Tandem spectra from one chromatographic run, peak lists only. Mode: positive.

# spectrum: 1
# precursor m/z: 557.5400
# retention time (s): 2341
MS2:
548.735 100
436.901 53
549.412 20
341.663 7
527.046 7
540.304 7
385.872 6
505.015 6
364.251 6
541.020 6
407.814 5
221.147 5
357.096 4
313.242 4
177.070 3
547.542 3
199.212 3
243.061 3

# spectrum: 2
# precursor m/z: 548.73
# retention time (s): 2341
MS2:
428.204 100
436.675 93
221.193 39
243.100 31
177.118 29
363.703 26
526.784 25
313.134 24
199.089 16
265.035 15
353.061 13
357.168 11
485.143 9
504.757 9
309.053 9
419.275 9
295.781 8
414.724 8

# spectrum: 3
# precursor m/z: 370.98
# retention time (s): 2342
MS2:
328.996 100
195.023 22
353.235 17
311.008 13
268.969 7
327.229 4
352.101 4
192.894 3
132.903 3
286.981 2
237.136 2
294.794 2
202.771 2

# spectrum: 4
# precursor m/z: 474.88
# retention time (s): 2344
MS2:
221.200 100
243.036 96
165.014 94
452.816 68
177.051 68
199.059 58
430.695 50
209.074 47
309.017 38
132.995 37
429.223 28
265.158 25
235.103 24
290.186 23
191.158 22
353.218 20
431.333 19
315.251 19

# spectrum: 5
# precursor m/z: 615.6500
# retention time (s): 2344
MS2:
480.870 100
606.835 98
355.707 25
563.075 22
221.091 22
341.106 21
377.675 19
472.166 17
399.744 16
385.171 15
598.197 15
585.015 11
265.083 10
591.374 9
481.892 9
242.953 9
465.779 8
598.984 8

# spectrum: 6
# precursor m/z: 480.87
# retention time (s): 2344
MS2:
472.148 100
472.838 40
221.059 36
243.052 31
458.721 24
428.429 20
251.758 19
353.186 16
177.099 16
309.121 13
265.040 11
419.159 10
463.066 10
450.383 10
273.698 8
437.191 7
265.733 7
406.465 5

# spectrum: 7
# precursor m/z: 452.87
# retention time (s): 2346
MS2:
165.084 100
221.108 88
209.044 77
430.665 77
177.066 60
199.067 57
243.104 53
133.010 39
264.950 38
429.179 33
444.248 31
252.901 29
408.777 27
309.134 26
333.666 20
353.122 20
271.187 15
235.025 14

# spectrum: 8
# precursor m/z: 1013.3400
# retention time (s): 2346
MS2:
999.346 100
925.432 93
705.430 91
353.188 81
969.349 72
355.421 71
397.204 68
441.011 55
749.480 49
335.110 49
835.960 46
881.173 40
291.294 36
309.219 35
933.671 35
976.735 30
645.391 25
793.517 23

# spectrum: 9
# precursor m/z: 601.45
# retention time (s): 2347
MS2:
318.169 100
319.201 19
480.883 16
592.785 8
336.145 6
472.176 4
363.843 4
570.954 4
584.461 4
341.767 4
583.365 4
548.885 4
220.987 3
385.780 3
337.211 2
357.268 2
582.320 2

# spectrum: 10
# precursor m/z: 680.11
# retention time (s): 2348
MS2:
661.215 100
663.472 49
586.270 30
635.489 28
623.109 28
652.263 25
662.276 23
653.165 21
626.795 19
577.303 18
567.259 18
566.135 17
573.314 16
621.632 16
660.570 15
616.083 15
585.044 13
568.279 13

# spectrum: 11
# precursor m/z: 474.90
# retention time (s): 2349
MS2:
267.732 100
221.116 68
199.098 63
165.064 54
209.103 52
243.209 44
430.750 43
452.876 30
295.812 29
177.084 24
428.998 22
385.181 21
252.139 18
133.080 17
352.885 17
309.040 16
191.097 15
155.033 15

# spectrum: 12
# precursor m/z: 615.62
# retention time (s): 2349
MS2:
480.889 100
606.765 56
355.764 27
377.700 25
273.695 23
585.009 21
472.319 19
562.822 18
399.698 17
598.227 16
385.117 15
333.784 15
221.052 11
199.072 10
341.184 9
356.958 9
599.008 8
177.055 7

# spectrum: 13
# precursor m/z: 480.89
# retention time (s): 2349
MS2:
472.355 100
221.134 23
177.087 17
450.151 10
199.131 10
265.155 8
458.888 7
309.066 7
132.961 6
242.987 5
273.804 5
353.166 5
286.909 4
450.760 4
230.193 4
283.217 3
282.354 3
194.931 3

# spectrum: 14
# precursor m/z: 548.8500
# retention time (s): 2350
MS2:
436.745 100
428.212 85
221.099 38
177.035 21
313.183 16
341.703 15
243.145 15
265.236 14
357.167 13
353.212 13
406.281 12
199.108 10
526.890 10
504.751 10
363.713 8
414.463 6
364.384 6
429.468 6

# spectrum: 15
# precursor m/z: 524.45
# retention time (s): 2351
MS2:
452.903 100
515.713 65
516.374 10
374.713 4
453.910 4
291.162 3
330.657 3
507.498 2

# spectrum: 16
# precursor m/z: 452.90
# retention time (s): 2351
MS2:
221.118 100
165.076 89
209.113 67
199.133 51
243.040 47
265.040 41
429.177 39
177.119 39
132.961 35
430.519 32
408.897 29
385.162 26
309.208 23
444.157 23
271.175 20
397.080 18
340.962 14
295.761 13

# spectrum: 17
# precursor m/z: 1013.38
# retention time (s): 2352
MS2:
291.318 100
661.304 77
485.335 72
969.246 61
573.114 51
335.313 50
927.904 47
513.428 45
319.380 42
705.358 42
431.035 34
623.531 32
553.268 32
441.166 31
952.695 28
837.069 26
925.081 25
881.250 25

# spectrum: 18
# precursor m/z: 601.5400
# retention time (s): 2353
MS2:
318.170 100
480.858 28
319.274 25
592.750 15
336.208 7
472.164 6
584.522 6
583.398 6
570.986 5
357.089 4
313.211 3
548.850 3
221.149 3
265.236 3
295.691 3
177.039 3
337.317 3
309.243 2

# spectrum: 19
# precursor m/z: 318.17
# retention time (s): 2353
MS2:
121.961 100
179.080 15
123.073 10
120.115 9
93.957 5
300.311 4
104.992 3
272.168 3
140.037 3

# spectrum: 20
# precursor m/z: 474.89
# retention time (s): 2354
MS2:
289.746 100
165.067 72
221.112 60
229.745 60
209.036 48
199.155 42
265.068 36
429.080 36
177.057 33
452.710 32
309.239 25
243.140 24
466.182 23
352.958 22
430.762 21
453.339 19
268.215 15
191.081 15

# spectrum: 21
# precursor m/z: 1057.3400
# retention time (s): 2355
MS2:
1043.770 100
969.269 100
1038.500 72
573.181 71
749.328 66
291.171 62
529.289 56
441.083 44
836.159 38
951.420 34
511.543 33
1013.322 32
661.420 30
685.957 28
319.044 25
645.874 25
475.109 23
907.565 23

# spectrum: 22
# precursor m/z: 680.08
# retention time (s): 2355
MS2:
661.404 100
663.400 52
662.347 50
660.628 44
622.324 42
652.591 33
620.287 33
623.176 22
636.327 22
577.310 20
586.403 20
643.085 20
621.275 19
626.810 18
635.282 18
642.089 18
625.103 16
397.029 16

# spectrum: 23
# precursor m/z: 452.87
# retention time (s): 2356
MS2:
221.084 100
165.056 92
209.074 90
265.020 67
243.018 65
177.137 64
408.829 48
429.095 47
353.089 43
133.004 41
199.100 35
309.231 33
295.825 26
444.030 20
385.054 19
252.884 18
250.799 17
271.099 16

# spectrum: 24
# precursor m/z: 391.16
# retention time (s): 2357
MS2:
148.955 100
279.067 40
166.991 28
372.053 10
113.019 7

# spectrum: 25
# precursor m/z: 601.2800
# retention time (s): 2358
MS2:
318.193 100
480.802 26
319.269 16
336.170 9
592.846 8
363.753 6
583.464 5
584.436 5
221.011 5
385.754 4
570.694 4
265.121 4
548.858 3
357.040 3
472.916 3
472.089 3
337.200 3
582.377 3

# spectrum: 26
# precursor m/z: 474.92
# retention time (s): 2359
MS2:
289.755 100
221.010 80
165.116 68
209.121 59
452.655 55
431.051 48
243.012 37
265.125 31
177.027 27
199.144 26
466.300 22
429.090 20
166.132 18
385.308 16
268.187 15
453.398 15
133.113 14
355.768 12

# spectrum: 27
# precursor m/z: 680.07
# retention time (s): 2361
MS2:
661.237 100
662.414 56
663.263 41
623.178 26
587.301 24
635.107 23
636.259 22
637.016 19
565.446 19
652.183 18
618.573 18
633.146 18
622.079 18
678.438 17
610.419 16
600.449 15
620.327 14
566.402 14

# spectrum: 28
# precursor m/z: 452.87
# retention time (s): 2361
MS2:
267.709 100
164.995 73
221.055 70
177.067 58
209.140 51
199.079 43
431.010 43
242.952 38
265.077 38
444.330 24
408.777 24
429.095 23
353.133 21
133.047 19
385.114 15
309.002 15
312.159 14
271.127 12

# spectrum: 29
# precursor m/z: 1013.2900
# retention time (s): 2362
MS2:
969.311 100
925.342 97
291.188 46
857.416 45
749.387 44
529.086 40
465.380 38
335.197 35
397.197 34
547.325 33
689.460 31
837.088 29
309.109 29
617.102 27
573.420 24
381.417 24
469.225 23
601.614 22

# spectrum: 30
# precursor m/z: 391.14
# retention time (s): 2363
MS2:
148.901 100
279.028 38
166.931 25
260.726 11
372.088 10
113.014 8

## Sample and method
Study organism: Uncultured marine microbial community
Mass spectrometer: LTQ
This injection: setting: water column depth 140 m; extract: intact polar lipids; method: positive ionization, LTQ; material: marine particulate organic matter
Study: Intact Polar Lipids from Marine Particulate Org Surface
